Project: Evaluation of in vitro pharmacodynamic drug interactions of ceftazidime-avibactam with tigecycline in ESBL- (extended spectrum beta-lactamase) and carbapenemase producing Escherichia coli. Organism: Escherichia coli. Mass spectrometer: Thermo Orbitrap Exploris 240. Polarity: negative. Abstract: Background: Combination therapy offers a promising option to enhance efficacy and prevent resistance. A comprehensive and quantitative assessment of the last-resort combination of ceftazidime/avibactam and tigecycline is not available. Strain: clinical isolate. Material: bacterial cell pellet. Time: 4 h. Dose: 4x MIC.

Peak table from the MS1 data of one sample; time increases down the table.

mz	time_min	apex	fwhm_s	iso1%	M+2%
132.0569	19.22	5.3e5	4	-	-
107.0446	19.22	4.6e5	4	-	-
68.0143	19.22	4.5e5	7	-	-
131.0365	19.22	3.1e5	3	-	-
105.0460	19.22	2.7e5	3	-	-
150.0675	19.22	1.7e5	4	-	-
144.0570	19.22	1.7e5	4	-	-
90.0099	19.22	1.6e5	3	-	-
146.0726	19.22	1.2e5	2	-	-
171.8321	19.25	1.7e5	8	-	-
60.0172	19.37	8.0e4	4	-	-
66.0099	19.38	1.9e5	4	-	-
90.0099	19.38	1.8e5	4	-	-
108.0205	19.38	1.6e5	5	-	-
81.0459	19.38	1.3e5	5	-	-
107.0365	19.39	1.1e6	4	-	-
145.0522	19.39	9.3e5	4	-	-
132.0569	19.39	8.1e5	4	-	-
73.0296	19.39	7.9e5	6	-	-
130.0413	19.39	6.0e5	4	-	-
157.0522	19.39	5.8e5	10	-	-
118.0413	19.39	4.5e5	4	6	-
131.0365	19.39	4.5e5	4	-	-
133.0522	19.39	4.1e5	4	-	-
198.0788	19.39	3.7e5	7	-	-
123.0566	19.39	3.6e5	4	-	-
148.0519	19.39	3.5e5	4	-	-
82.0299	19.39	3.4e5	6	-	-
172.0632	19.39	3.1e5	4	-	-
147.0679	19.39	2.9e5	5	-	-
213.0897	19.39	2.4e5	6	-	-
138.0675	19.39	2.3e5	4	-	-
177.0784	19.39	2.2e5	5	-	-
200.0944	19.39	1.9e5	12	-	-
116.0256	19.39	1.9e5	4	-	-
134.0726	19.39	1.9e5	4	-	-
212.0944	19.39	1.9e5	7	-	-
104.0256	19.39	1.7e5	4	-	-
216.0893	19.39	1.6e5	6	-	-
252.1005	19.39	8.7e4	6	-	-
255.1003	19.39	8.5e4	4	-	-
61.0182	19.42	2.1e6	3	-	-
65.0146	19.46	2.0e6	3	-	-
145.0522	19.47	7.5e5	5	9	-
146.0726	19.47	1.5e5	4	-	-
90.0099	19.47	1.4e5	4	-	-
66.0099	19.48	2.3e5	4	-	-
61.0182	19.51	2.4e6	8	-	-
83.0252	19.54	2.1e6	3	-	-
66.0098	19.54	5.1e5	3	-	-
90.0098	19.54	2.7e5	2	-	-
197.0835	19.54	8.0e4	23	-	-
167.8370	19.55	6.4e5	22	-	-
61.0182	19.56	2.3e6	3	-	-
73.0296	19.56	8.5e5	6	-	-
171.8321	19.56	1.9e5	23	-	-
109.0408	19.59	1.6e6	3	-	-
91.0303	19.59	1.3e6	3	6	-
107.0364	19.59	1.3e6	3	4	-
145.0522	19.59	1.1e6	3	8	-
132.0569	19.59	9.6e5	3	6	-
68.0143	19.59	6.1e5	14	-	-
118.0412	19.59	5.6e5	3	-	-
157.0522	19.59	5.5e5	4	-	-
131.0365	19.59	5.3e5	3	-	-
123.0566	19.59	4.0e5	3	-	-
116.0256	19.59	2.5e5	5	-	-
104.0256	19.59	2.1e5	4	-	-
142.0413	19.59	9.7e4	4	-	-
171.0679	19.60	6.7e5	4	-	-
213.0897	19.60	2.6e5	4	-	-
172.0631	19.60	2.5e5	4	-	-
225.0897	19.60	2.3e5	4	-	-
200.0944	19.60	1.9e5	4	-	-
210.0788	19.60	1.9e5	4	-	-
185.0835	19.60	1.8e5	4	-	-
183.0678	19.60	1.7e5	4	-	-
162.0676	19.60	1.6e5	4	-	-
190.0737	19.60	1.4e5	4	-	-
187.0628	19.60	1.4e5	4	-	-
202.0737	19.60	1.3e5	4	-	-
237.0896	19.60	1.2e5	5	-	-
196.0631	19.60	1.2e5	6	-	-
214.0737	19.60	1.1e5	5	-	-
156.0570	19.60	1.1e5	6	-	-
188.0944	19.60	1.1e5	7	-	-
211.0740	19.60	1.0e5	6	-	-
169.0522	19.60	1.0e5	7	-	-
224.0945	19.60	9.3e4	4	-	-
223.0740	19.60	8.7e4	11	-	-
230.1050	19.60	8.1e4	6	-	-
239.1053	19.61	1.2e5	8	-	-
252.1005	19.61	8.9e4	6	-	-
61.0182	19.63	2.0e6	6	-	-
73.0296	19.63	8.2e5	3	-	-
171.8321	19.64	1.8e5	11	-	-
198.0788	19.65	3.8e5	5	-	-
213.0897	19.65	3.4e5	5	-	-
183.0679	19.65	2.4e5	5	-	-
212.0944	19.65	2.1e5	5	-	-
237.0897	19.65	1.6e5	5	-	-
224.0945	19.65	1.2e5	5	-	-
243.1002	19.65	1.1e5	5	-	-
203.0941	19.65	1.0e5	2	-	-
266.1162	19.65	9.6e4	5	-	-
182.0476	19.65	9.5e4	5	-	-
251.1054	19.66	1.2e5	4	-	-
252.1007	19.66	1.2e5	6	-	-
73.0296	19.67	8.2e5	3	-	-
83.0252	19.68	1.7e6	4	-	-
65.0146	19.69	2.0e6	6	-	-
61.0182	19.73	2.1e6	3	-	-
68.0143	19.73	4.9e5	4	-	-
73.0296	19.75	8.9e5	6	-	-
65.0146	19.77	2.2e6	8	-	-
83.0252	19.77	2.1e6	6	-	-
132.0569	19.77	5.9e5	9	-	-
251.1053	19.77	9.0e4	7	-	-
255.1003	19.77	8.4e4	3	-	-
171.8320	19.80	1.5e5	4	-	-
145.0521	19.83	1.6e6	3	6	2
132.0569	19.83	1.4e6	3	-	-
107.0445	19.83	1.1e6	3	-	-
124.0518	19.83	1.1e6	4	-	-
130.0412	19.83	9.8e5	3	6	-
92.0255	19.83	9.7e5	3	-	-
171.0679	19.83	9.4e5	9	-	-
120.0569	19.83	9.1e5	3	-	-
157.0522	19.83	9.0e5	3	9	-
68.0143	19.83	9.0e5	4	-	-
131.0365	19.83	8.7e5	3	-	-
118.0412	19.83	8.4e5	3	-	-
159.0678	19.83	7.9e5	3	-	-
133.0521	19.83	7.7e5	3	6	14
186.0788	19.83	7.3e5	6	10	3
163.0628	19.83	6.8e5	6	-	-
82.0299	19.83	6.5e5	6	-	-
105.0460	19.83	6.1e5	3	-	-
90.0098	19.83	5.9e5	3	-	-
65.9986	19.83	5.8e5	3	-	-
67.0302	19.83	5.6e5	4	-	-
148.0518	19.83	5.4e5	4	-	-
66.0098	19.83	5.0e5	3	-	-
136.0518	19.83	5.0e5	3	-	-
110.0361	19.83	4.9e5	3	-	-
123.0565	19.83	4.8e5	3	-	-
121.0521	19.83	4.8e5	3	-	-
134.0362	19.83	4.6e5	4	-	-
97.0408	19.83	4.5e5	4	-	-
150.0675	19.83	4.4e5	3	-	-
122.0361	19.83	4.2e5	3	-	-
147.0678	19.83	4.2e5	3	-	-
144.0569	19.83	3.9e5	3	-	-
173.0835	19.83	3.8e5	7	-	-
116.0255	19.83	3.7e5	3	-	-
172.0631	19.83	3.6e5	5	-	-
104.0256	19.83	3.6e5	3	-	-
138.0675	19.83	3.4e5	3	-	-
95.0252	19.83	3.2e5	6	-	-
134.0725	19.83	3.0e5	3	-	-
107.0252	19.83	3.0e5	4	-	-
175.0628	19.83	3.0e5	14	-	-
146.0726	19.83	3.0e5	3	-	-
225.0897	19.83	2.9e5	5	-	-
200.0944	19.83	2.9e5	3	-	-
177.0784	19.83	2.7e5	8	-	-
108.0568	19.83	2.7e5	3	-	-
108.0204	19.83	2.7e5	3	-	-
96.0568	19.83	2.6e5	6	-	-
79.0302	19.83	2.5e5	3	-	-
161.0835	19.83	2.4e5	8	-	-
189.0784	19.83	2.3e5	9	-	-
184.0631	19.83	2.2e5	8	-	-
107.0381	19.83	2.0e5	3	-	-
81.0459	19.83	1.9e5	8	-	-
66.0179	19.83	1.8e5	3	-	-
106.0388	19.83	1.8e5	3	-	-
149.0471	19.83	1.8e5	4	-	-
93.0095	19.83	1.8e5	3	-	-
173.0470	19.83	1.8e5	3	-	-
117.0208	19.83	1.7e5	4	-	-
161.0472	19.83	1.7e5	8	-	-
158.0474	19.83	1.6e5	3	-	-
174.0787	19.83	1.6e5	3	-	-
106.0432	19.83	1.6e5	4	-	-
142.0412	19.83	1.6e5	3	-	-
205.0733	19.83	1.5e5	14	-	-
99.0201	19.83	1.5e5	4	-	-
239.1054	19.83	1.5e5	3	-	-
121.0409	19.83	1.5e5	3	-	-
169.0522	19.83	1.5e5	4	-	-
134.0599	19.83	1.5e5	3	-	-
156.0570	19.83	1.4e5	9	-	-
160.0631	19.83	1.4e5	3	-	-
214.0737	19.83	1.3e5	8	-	-
155.0365	19.83	1.2e5	3	-	-
84.0285	19.83	1.2e5	4	-	-
106.0436	19.83	1.2e5	3	-	-
158.0725	19.83	1.2e5	3	-	-
137.0358	19.83	1.2e5	4	-	-
143.0365	19.83	1.2e5	3	-	-
227.1053	19.83	1.1e5	6	-	-
204.0893	19.83	1.1e5	13	-	-
164.0468	19.83	1.1e5	8	-	-
125.0358	19.83	1.1e5	4	-	-
174.0675	19.83	1.0e5	3	-	-
110.0442	19.83	1.0e5	3	-	-
146.0362	19.83	9.8e4	8	-	-
162.0788	19.83	9.7e4	7	-	-
164.0832	19.83	9.6e4	8	-	-
140.0467	19.83	9.5e4	3	-	-
115.0514	19.83	9.4e4	3	-	-
199.0738	19.83	9.3e4	3	-	-
119.0365	19.83	9.1e4	4	-	-
119.0616	19.83	9.1e4	4	-	-
89.0146	19.83	9.0e4	5	-	-
180.0781	19.83	8.9e4	3	-	-
147.0315	19.83	8.7e4	4	-	-
94.0412	19.83	8.6e4	4	-	-
170.0475	19.83	8.6e4	4	-	-
192.0780	19.83	8.2e4	3	-	-
73.0296	19.88	9.5e5	6	-	-
61.0182	19.89	2.0e6	4	-	-
171.8321	19.89	1.9e5	7	-	-
83.0252	19.92	2.2e6	5	-	-
66.0098	19.92	3.0e5	3	-	-
90.0099	19.93	1.9e5	4	-	-
61.0182	19.94	2.0e6	4	-	-
73.0296	19.94	1.0e6	5	-	-
145.0522	19.96	7.8e5	2	-	-
130.0413	19.96	4.3e5	5	-	-
120.0569	19.96	4.2e5	3	-	-
118.0413	19.96	3.6e5	6	-	-
131.0365	19.96	3.2e5	5	-	-
105.0460	19.96	3.2e5	6	-	-
148.0519	19.96	2.7e5	3	-	-
147.0678	19.96	2.1e5	2	-	-
108.0205	19.96	1.3e5	6	-	-
107.0381	19.96	8.3e4	5	-	-
